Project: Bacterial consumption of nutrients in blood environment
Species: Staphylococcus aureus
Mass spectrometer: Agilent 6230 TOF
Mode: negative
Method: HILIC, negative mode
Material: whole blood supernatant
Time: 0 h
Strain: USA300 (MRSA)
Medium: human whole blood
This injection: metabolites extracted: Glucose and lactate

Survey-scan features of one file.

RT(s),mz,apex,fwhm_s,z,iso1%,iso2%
167,639.272,7.6e4,14,1,36,24
168,653.284,2.0e5,14,1,33,17
168,667.299,1.7e5,13,1,36,16
168,439.085,1.7e5,12,1,17,8
168,404.103,9.2e4,16,-,-,-
168,681.315,6.1e4,14,1,40,21
169,537.062,5.2e4,11,-,-,-
174,124.984,9.1e4,54,-,-,-
175,132.948,3.9e5,79,-,-,-
175,159.970,2.0e5,80,-,-,-
176,523.253,1.0e5,13,1,33,9
179,983.992,6.2e4,128,1,19,-
180,391.100,1.6e5,12,1,15,39
181,418.118,4.5e4,14,1,25,-
181,478.291,4.4e4,12,1,29,-
183,982.989,2.7e5,128,-,-,-
183,175.980,1.1e5,72,-,-,-
184,61.988,4.4e6,96,-,-,-
184,215.031,5.6e5,13,1,8,34
184,234.988,4.7e4,175,-,-,-
186,242.050,1.3e5,13,1,11,-
186,476.277,7.5e4,10,1,28,-
186,225.060,4.9e4,13,-,-,-
190,199.803,6.2e4,77,-,-,-
193,153.867,1.4e5,83,1,14,-
193,197.806,1.3e5,79,-,-,-
194,195.809,1.1e5,71,-,-,-
196,377.084,3.2e5,16,1,15,36
196,404.104,1.2e5,15,1,18,-
196,155.864,9.3e4,83,-,-,-
196,387.113,5.2e4,16,-,-,-
198,523.251,8.8e4,15,1,29,10
198,523.320,4.3e4,65,-,-,-
199,210.944,1.0e5,29,-,-,-
202,212.925,5.3e4,28,-,-,-
206,391.101,1.5e5,15,1,16,36
206,135.893,8.8e4,92,-,-,-
206,418.118,6.0e4,15,1,18,-
207,134.944,3.0e5,86,-,-,-
209,496.305,6.2e4,83,-,-,-
212,495.302,1.7e5,83,-,-,-
212,136.941,8.1e4,80,-,-,-
212,497.302,6.9e4,82,-,-,-
214,522.321,9.4e4,80,-,-,-
215,182.030,6.7e4,91,-,-,-
215,735.453,5.2e4,64,1,53,51
224,539.137,8.3e4,14,-,-,-
231,161.966,8.7e4,99,-,-,-
237,237.952,8.6e4,56,-,-,-
237,214.926,8.2e4,20,-,-,-
240,214.921,8.5e4,40,-,-,-
240,194.939,7.8e4,40,-,-,-
240,239.944,7.3e4,49,-,-,-
240,196.930,4.8e4,80,-,-,-
240,119.946,4.4e4,92,-,-,-
241,319.917,5.1e4,39,-,-,-
242,292.915,1.3e5,33,-,-,-
243,294.898,6.9e4,40,1,17,-
243,317.921,4.3e4,36,-,-,-
250,487.304,7.9e4,11,1,28,36
253,194.933,7.0e4,55,-,-,-
253,214.954,5.2e4,60,-,-,-
256,194.968,4.4e4,55,-,-,-
264,826.558,8.6e4,32,1,51,-
264,228.983,6.4e4,641,-,-,-
265,212.963,7.0e5,75,-,-,-
265,89.024,4.8e4,88,-,-,-
269,487.304,8.1e4,9,1,29,40
269,213.964,5.9e4,73,-,-,-
273,100.967,9.8e4,72,-,-,-
273,140.985,4.3e4,118,-,-,-
274,274.944,1.2e5,68,-,-,-
275,144.976,5.6e5,73,-,-,-
275,98.971,1.5e5,73,-,-,-
276,126.986,6.5e4,69,-,-,-
277,802.558,1.2e5,37,1,50,22
278,210.968,1.1e6,73,-,-,-
278,272.950,2.0e5,44,-,-,-
278,93.007,8.5e4,93,1,6,-
279,380.081,8.9e4,13,1,18,-
279,302.065,5.1e4,14,1,17,38
280,119.035,1.0e5,91,-,-,-
282,142.980,4.1e5,102,-,-,-
282,92.007,2.3e5,94,-,-,-
282,211.969,9.7e4,69,-,-,-
285,91.003,8.8e6,98,-,-,-
290,197.962,1.9e5,26,-,-,-
290,293.047,4.3e4,30,-,-,-
291,146.968,3.1e5,80,-,-,-
291,573.318,1.7e5,35,1,37,-
291,180.971,5.3e4,51,-,-,-
293,286.951,5.5e4,30,-,-,-
293,208.954,4.6e4,17,-,-,-
294,134.864,1.7e5,35,-,-,-
294,270.954,5.2e4,32,1,19,-
296,352.923,6.9e4,42,1,21,82
297,290.941,2.9e5,47,1,14,-
297,288.945,1.5e5,35,-,-,-
297,370.914,9.0e4,13,1,18,38
297,368.919,5.1e4,12,1,20,-
